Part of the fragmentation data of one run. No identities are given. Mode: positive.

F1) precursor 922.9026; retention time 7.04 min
strong (>30%): 425.4276 443.4409
medium (5-30%): 147.1339 189.1859 203.2034 207.1989 217.2203 369.3590 407.4150 426.4319 444.4441
weak (<5%): 109.1131 123.1298 127.1260 135.1317 149.1492 161.1505 163.1662 191.2013 271.2747 285.2916 336.1615 408.4201 427.4374 445.4469 678.0550 790.0809

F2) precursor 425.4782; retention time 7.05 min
strong (>30%): 425.4788
medium (5-30%): 95.1068 109.1262 121.1292 123.1451 135.1481 147.1509 149.1667 161.1701 163.1859 189.2081 203.2272 207.2227 217.2451 271.3046 285.3246 407.4637 408.4653
weak (<5%): 81.0876 107.1101 119.1121 124.1477 133.1324 137.1646 173.1732 175.1896 187.1913 191.2238 205.2421 215.2287 218.2490 243.2692 245.2860 257.2877 261.2816 273.3221

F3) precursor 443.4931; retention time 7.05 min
strong (>30%): 425.4790 443.4926
medium (5-30%): 95.1076 99.1031 119.1134 121.1286 123.1440 133.1322 135.1477 147.1499 161.1688 163.1859 189.2082 191.2238 203.2276 207.2227 217.2462 221.2427 271.3034 407.4662 426.4806
weak (<5%): 81.0872 107.1098 109.1251 149.1682 159.1542 177.2051 204.2316 205.2429 215.2281 219.2625 229.2518 231.2652 245.2838 247.2636 285.3246

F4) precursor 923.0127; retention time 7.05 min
strong (>30%): 425.4780 426.4810 443.4930
medium (5-30%): 123.1448 147.1511 163.1859 189.2088 203.2267 207.2230 217.2454 271.3058 369.4012 407.4631 444.4962 678.1376 790.1796
weak (<5%): 109.1269 127.1417 135.1486 149.1669 161.1684 257.2882 285.3226 408.4662 427.4834 923.0093

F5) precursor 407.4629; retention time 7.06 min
strong (>30%): 407.4641
medium (5-30%): 109.1237 121.1296 123.1480 133.1300 135.1484 145.1336 149.1681 151.1102 161.1677 173.1721 175.1883 187.1916 189.2074 195.1661 201.2105 203.2283 217.2441 391.4297
weak (<5%): 93.0920 137.1288 165.1322 177.1988 191.2235 213.2155 227.2361 241.2547 245.2846 255.2704 257.2948 271.3057 285.3230 311.3499 323.3444 325.3606 405.3796

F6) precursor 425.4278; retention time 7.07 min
strong (>30%): 425.4284
medium (5-30%): 95.0958 109.1130 123.1304 135.1313 147.1333 149.1494 163.1665 189.1846 203.2027 207.1975 217.2206 271.2747 285.2905 407.4147 408.4218
weak (<5%): 81.0780 119.0979 121.1137 124.1347 133.1158 137.1478 159.1348 161.1519 175.1680 177.1838 187.1707 191.2009 201.1873 205.2174 229.2228 245.2514 257.2589 259.2715 272.2756 273.2870

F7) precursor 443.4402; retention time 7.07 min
strong (>30%): 425.4266 443.4413
medium (5-30%): 121.1152 123.1284 133.1161 135.1304 147.1323 149.1511 161.1516 163.1676 175.1701 189.1845 203.2027 205.2161 207.1977 217.2218 221.2154 271.2748 407.4152 426.4324
weak (<5%): 81.0767 95.0956 99.0920 107.0986 119.0969 173.1490 177.1815 190.1896 204.2061 208.2033 215.2029 218.2216 231.2378 245.2549 247.2325 285.2925

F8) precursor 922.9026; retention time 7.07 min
strong (>30%): 425.4272 443.4410 678.0541
medium (5-30%): 109.1120 135.1325 147.1330 149.1498 163.1640 189.1841 203.2017 207.1985 217.2201 247.9602 321.9655 336.1628 369.3601 407.4155 426.4289 427.4382 444.4453 454.0027 566.0292 790.0823 791.0881
weak (<5%): 175.1696 245.9667 256.9975 285.2879 337.1673 341.9718 408.4195 445.4492 546.0230 564.0369 658.0493 679.0563

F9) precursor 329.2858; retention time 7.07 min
strong (>30%): 83.0952 95.0948 149.0766 329.2862
medium (5-30%): 79.0623 93.0789 94.0839 97.1108 107.0981 117.0802 121.1136 122.1232 131.1046 133.1159 135.1315 147.1330 148.1371 153.1098 155.1008 159.1325 161.1493 163.1812 167.1366 171.1388 179.1284 181.1422 189.1819 203.1254 217.1898 243.2089 259.1973 263.2705 269.2617 281.2795 311.2656 327.2511

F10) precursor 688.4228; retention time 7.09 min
strong (>30%): 464.2832 465.2840
medium (5-30%): 126.0214 161.1335 201.1623 208.0629 211.1483 215.1786 339.2686 466.2810
weak (<5%): 133.1008 199.1427 229.1979 300.1276 340.2711 368.1918 382.1987 482.2986 670.4036 685.4187 686.4181 686.5128 688.4256

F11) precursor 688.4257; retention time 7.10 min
strong (>30%): 464.2824
medium (5-30%): 126.0214 161.1324 208.0639 215.1776 337.1053 339.2668 345.2401 365.1366 465.2863 466.2854 685.3967 686.5081
weak (<5%): 133.1016 243.2089 321.2598 340.2767 366.1375 482.2920 670.4220 686.4122

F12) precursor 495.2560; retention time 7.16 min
strong (>30%): 495.2574
medium (5-30%): 89.0570 133.1038 191.1774 205.0276 205.1183 221.1510 275.2052 283.1727 318.2415 385.1486 395.3481 439.1941 441.2150 459.3727 479.3991 492.3337 493.2288 493.3364
weak (<5%): 108.0883 121.0589 127.0830 148.1201 149.0871 153.0335 155.0099 235.1350 252.0378 307.0976 367.2625 368.2636 369.2675 419.2202 454.5116 493.2602 493.3935

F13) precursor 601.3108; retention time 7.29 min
strong (>30%): 601.3118
medium (5-30%): 179.0672 259.0348 315.0965 527.2385 545.2451
weak (<5%): 159.0203 177.0274 197.0737 213.0299 215.0466 231.0366 233.0917 241.0232 316.0989 333.1082 409.2588 409.7663 410.2636 415.1128 427.1917 443.1815 445.1919 471.1754 472.1762 489.1848 499.2439 500.2503 501.2548 502.2609 528.2474 546.2513 599.4317

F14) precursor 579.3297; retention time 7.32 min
strong (>30%): 180.9896 235.0001 262.9947 449.1928 505.2562 579.3306
medium (5-30%): 134.9833 145.0034 152.9935 162.9786 188.9944 199.0013 207.0056 216.9906 219.0039 236.0007 237.0509 244.9843 263.9962 293.1121 319.0554 349.1757 375.1175 393.1277 450.1969 506.2585 523.2667
weak (<5%): 170.9837 191.0086 281.0024 291.0604 337.0713

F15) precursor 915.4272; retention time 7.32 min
strong (>30%): 601.3109 602.3145
medium (5-30%): 315.1001 603.3210
weak (<5%): 179.0681 247.9317 259.0352 545.2460 677.9769 789.9867

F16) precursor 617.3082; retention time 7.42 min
strong (>30%): 617.3087
medium (5-30%): 179.0634 269.1380 315.0998 316.1024 389.1668 487.1700 561.2408 613.9086 614.4456 615.3784 615.4435
weak (<5%): 123.0038 167.0654 185.0582 191.1476 195.0587 215.0438 259.0302 275.0297 277.2108 287.1017 331.9598 337.1039 410.1294 415.2010 468.1115 470.7627 493.2679 543.2250 552.4146 613.4342 614.3989 614.8890 615.4777 615.7960

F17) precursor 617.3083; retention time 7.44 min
strong (>30%): 617.3092
medium (5-30%): 80.8910 81.0679 83.0854 95.0825 105.0774 147.1220 151.1049 167.0697 179.0623 184.9686 221.1494 259.0381 263.0874 269.1375 275.0269 278.1780 301.1283 308.1818 310.2559 315.0959 324.1455 401.2887 418.3451 459.1749 498.3781 534.6448 558.0284 561.2047 582.1711 607.4221 613.4238 613.9185 614.4370 615.4059 615.4556

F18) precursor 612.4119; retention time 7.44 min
strong (>30%): 612.4133
medium (5-30%): 117.0885 273.1874 609.3374
weak (<5%): 123.1111 173.0853 175.1382 180.9927 186.1162 187.1090 215.1439 236.1906 251.1989 255.1513 263.0612 302.2055 303.1953 303.2599 363.2514 447.2955 505.3480 514.2391 522.2581 596.3303 601.4073 601.9215 609.4677 609.9392 610.3343 610.4404

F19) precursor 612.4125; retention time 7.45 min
strong (>30%): 612.4179
medium (5-30%): 157.1197 175.1304 186.1250 215.1477 259.0400 273.1886 337.1078 407.1401 595.3132 609.3285 610.4309
weak (<5%): 117.0181 117.0883 145.0874 158.1186 199.0043 244.1628 267.1512 297.2610 303.1838 389.1669 389.2527 417.2332 447.3016 552.3137 577.3355 592.5168 609.2424 610.2825 610.7162

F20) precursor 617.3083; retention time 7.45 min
strong (>30%): 617.3085
medium (5-30%): 259.0264 269.1363 275.0257 315.0970 337.1033 389.1684 515.2324 613.9298 614.4588 615.4515
weak (<5%): 137.0370 141.1663 179.0598 191.9464 290.2571 300.2575 310.3122 331.0934 333.1107 348.2222 354.1539 406.1942 413.2621 487.2086 489.3781 517.3550 543.2278 563.2520 573.2958 596.4433 599.4180 603.0275 613.4106 614.3527 615.5770

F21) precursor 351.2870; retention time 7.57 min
strong (>30%): 351.2886
medium (5-30%): 95.0842 179.1424 230.1405 293.2071 349.2794
weak (<5%): 75.0245 77.0077 89.0602 134.1041 135.1176 148.0867 149.1276 152.1123 161.1372 171.1207 177.0880 193.1609 203.1261 205.8749 249.0982 304.0831 335.1665 335.2758 349.1709 349.3136

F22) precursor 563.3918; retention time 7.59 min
strong (>30%): 207.1341 251.1233 563.3942
medium (5-30%): 107.0831 124.0513 195.1035 197.1351 207.0977 208.1414 227.1586 231.1351 245.1526 249.1442 265.1343 266.1491 267.1574 269.1313 281.2913 296.1112 304.0087 309.3318 337.2401 339.2354 350.3485 355.2571 365.2646 409.2514 481.2586 487.3244 553.3480 560.1229 560.4158 561.2847 561.3170 561.3790 561.4099

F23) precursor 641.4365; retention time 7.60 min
strong (>30%): 641.4374
medium (5-30%): 117.0900 175.1323 176.1317 215.1473 244.1661 283.2629 325.2009 336.1711 337.0718 359.2886 360.7684 630.1629 638.9573 639.4521
weak (<5%): 149.0611 157.1171 159.1147 174.0564 177.0879 186.1234 224.1519 247.2502 291.2144 315.1964 336.3485 338.1081 385.3053 445.2903 447.2579 499.3466 546.4194 569.1832 619.4210 621.4206

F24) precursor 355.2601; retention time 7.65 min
strong (>30%): 355.2617
weak (<5%): 81.0704 87.0423 95.0835 97.0626 109.1021 111.1154 117.0675 121.0951 125.0913 125.1340 126.0518 128.1075 145.0910 153.1231 169.0971 182.0764 185.1904 188.0604 191.1828 195.0056 208.1985 217.0806 229.1606 231.1217 243.1760 249.1843 253.1347 269.0981 283.1750 331.3220 338.3084 340.2742 352.1266 353.2301 353.2859

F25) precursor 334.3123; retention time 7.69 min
strong (>30%): 332.2947 334.3094
medium (5-30%): 81.0685 149.0596
weak (<5%): 81.0315 95.0839 98.0598 110.1043 121.1007 135.1141 150.0632 292.1026

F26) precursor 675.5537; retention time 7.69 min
strong (>30%): 349.2717
medium (5-30%): 350.2766 365.1355
weak (<5%): 337.1058

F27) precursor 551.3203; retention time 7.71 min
strong (>30%): 551.3180
medium (5-30%): 477.2504 495.2523
weak (<5%): 84.0809 89.0533 119.0835 121.1019 150.0618 225.0708 241.8922 247.2341 251.1740 277.1426 279.2293 285.0159 302.2372 306.0648 337.1042 377.2596 402.2032 421.1880 422.1858 449.2505 450.2610 451.2682 452.2620 460.3403 478.2550 486.3613 497.2585 548.4031 548.5244 549.3112 549.3649 549.5143 549.7009

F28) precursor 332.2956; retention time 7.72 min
strong (>30%): 149.0585 332.2980
medium (5-30%): 91.0570 95.0836 109.0971 119.0826 121.0996 124.0692 154.1178 249.0722 274.1383 278.1556 290.1509 329.7449
weak (<5%): 93.0649 99.1148 105.0306 108.0788 148.0818 150.0617 150.0849 165.1083 180.1394 185.0593 186.1560 189.9860 230.1335 238.2217 245.1103 292.1033 297.1828 304.1021 308.8993 323.1903 330.1649 330.2935

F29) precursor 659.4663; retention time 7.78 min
strong (>30%): 117.0902 186.1241
medium (5-30%): 81.0296 115.0737 124.0873 127.1549 139.0718 147.1000 159.0615 175.1335 204.1517 210.2585 215.1431 262.1947 291.2164 337.1089 379.3254 385.2438 390.2486 447.3098 465.3409 495.2560 505.3049 506.3232 527.4300 551.3386 656.3903 656.4422 657.4228 657.4635

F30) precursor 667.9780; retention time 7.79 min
strong (>30%): 117.0878 175.1306 186.1237 273.1862 365.1326 665.4379 665.4909 667.9776
medium (5-30%): 81.0305 89.0572 157.0927 194.0646 215.1503 244.1657 279.2026 310.1870 311.2903 326.2014 337.0996 338.1012 339.1088 341.2640 418.2845 447.2792 495.2997 505.3325 623.4050 659.4564 659.9966 662.4393 665.3989 666.4645

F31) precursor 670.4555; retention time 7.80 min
strong (>30%): 670.4570
medium (5-30%): 87.0445 117.0906 175.1342 215.1434 233.1761 273.1822 331.2047 365.1306 659.4602 667.5219 667.9769 668.4827
weak (<5%): 97.1016 135.1091 137.0920 235.1426 235.1648 243.0189 244.1450 268.1554 284.8353 319.1998 325.1995 326.1399 368.1539 371.2297 487.3411 505.3420 545.8821 621.4047 625.0480 659.1511 661.4480

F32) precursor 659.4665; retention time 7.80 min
strong (>30%): 117.0890 175.1306 186.1245 215.1482 233.1727
medium (5-30%): 79.0637 90.0637 99.0797 101.0966 115.0721 118.0927 157.1162 223.0895 224.1692 264.1871 273.1858 291.2344 302.2102 331.2320 337.1007 371.2457 389.2560 429.2867 447.3026 451.8675 621.4121 656.4938 657.4291 659.4641

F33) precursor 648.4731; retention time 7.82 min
strong (>30%): 117.0892 233.1741 337.1039
medium (5-30%): 115.0742 166.1295 175.1324 195.1512 291.2150 338.1043 339.1125 349.2536 645.4344 645.4904
weak (<5%): 95.0852 108.0834 109.0951 138.1100 139.1095 144.0782 146.1082 159.1349 177.1114 199.0999 204.1369 228.1351 275.2093 283.0884 367.2632 413.3810 562.8214 641.4061 645.6167 646.9247

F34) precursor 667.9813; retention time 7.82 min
strong (>30%): 117.0908 175.1313 244.1452 302.2113 331.2272 365.1341 447.2941 659.4731 665.4624 667.9819
medium (5-30%): 81.0290 101.0693 133.0868 173.1242 186.1303 233.0730 235.1559 262.2012 270.7030 273.1953 302.7175 338.1106 340.2265 389.2756 445.2773 487.3438 505.3460 645.0706 659.9710 666.3915 666.4349

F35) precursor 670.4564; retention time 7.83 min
strong (>30%): 670.4584
medium (5-30%): 117.0906 175.1280 273.1836 331.2066 365.1389 667.9854 668.4802
weak (<5%): 81.0312 89.0563 116.0840 186.1248 244.1618 302.2111 302.7083 313.1978 325.2046 351.1963 389.2495 393.2500 447.3058 503.8820 505.3342 621.4213 659.4686 659.9842 667.3984 667.4571 667.4896 667.5204 668.4291

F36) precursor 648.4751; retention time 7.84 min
strong (>30%): 117.0890 175.1321 233.1776 337.1039
medium (5-30%): 87.0433 97.0638 99.0786 108.0842 115.0736 118.0922 137.1043 146.1114 166.1264 174.1357 176.1383 191.1290 204.1529 205.1539 291.2174 292.2219 320.2417 337.0690 338.1108 349.2584 351.2581 357.2926 405.2890
weak (<5%): 100.0804 119.0949 205.1884 270.1933 341.8600 473.2807 557.4703 627.9206 645.4525

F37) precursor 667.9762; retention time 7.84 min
strong (>30%): 117.0890 175.1357 186.1228 215.1446 447.3123 667.9789
medium (5-30%): 115.0725 129.0677 213.1255 233.1731 244.1624 273.1624 273.1917 284.1694 301.3003 302.2157 302.7121 311.2950 314.2455 331.2251 360.2572 366.1363 371.2370 557.3113 563.3738 659.4641 659.9677 664.3364 665.4179 665.4966 666.4318

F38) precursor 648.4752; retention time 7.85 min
strong (>30%): 117.0884 175.1314 233.1740 337.1040
medium (5-30%): 87.0432 101.0920 108.0826 115.0731 118.0943 137.1073 157.1245 166.1255 195.1470 204.1528 291.2224 331.2333 338.1065 367.2922 641.9110
weak (<5%): 99.0801 129.1183 146.1131 172.0794 176.1340 197.9515 262.1990 296.2492 313.2213 318.1177 333.1150 349.2640 365.8588 378.2684 483.3538 624.6990 646.4444

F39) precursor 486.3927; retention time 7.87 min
strong (>30%): 486.3947
medium (5-30%): 469.3675
weak (<5%): 100.1106 114.1245 118.0955 123.0759 124.1229 133.0874 149.1324 151.0891 159.0850 160.0708 161.1273 165.1246 170.1085 172.0776 177.1229 178.1232 187.1432 203.1214 207.1366 208.1444 209.1497 215.0672 247.1706 269.2189 317.0560 365.1325 374.2925 405.3781 444.2813 445.3736 452.2997 469.3404 470.3780 484.2231

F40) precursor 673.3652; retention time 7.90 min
strong (>30%): 669.9550 670.4550 670.9609 671.4603 673.3713
medium (5-30%): 87.0410 180.1039 337.1106 407.2009 573.3328 617.3121 669.4498 670.3810
weak (<5%): 89.0529 144.0751 149.0957 211.1069 313.0837 313.1955 325.1748 336.1164 343.1620 350.2784 379.2065 429.7613 501.1736 543.2492 583.3679 584.3466 621.7487 627.3762 652.5212 659.7028 670.0130 670.3354 671.5907

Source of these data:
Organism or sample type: Homo sapiens
MS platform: maXis
Material: feces
Data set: Danone fermentation study
Repository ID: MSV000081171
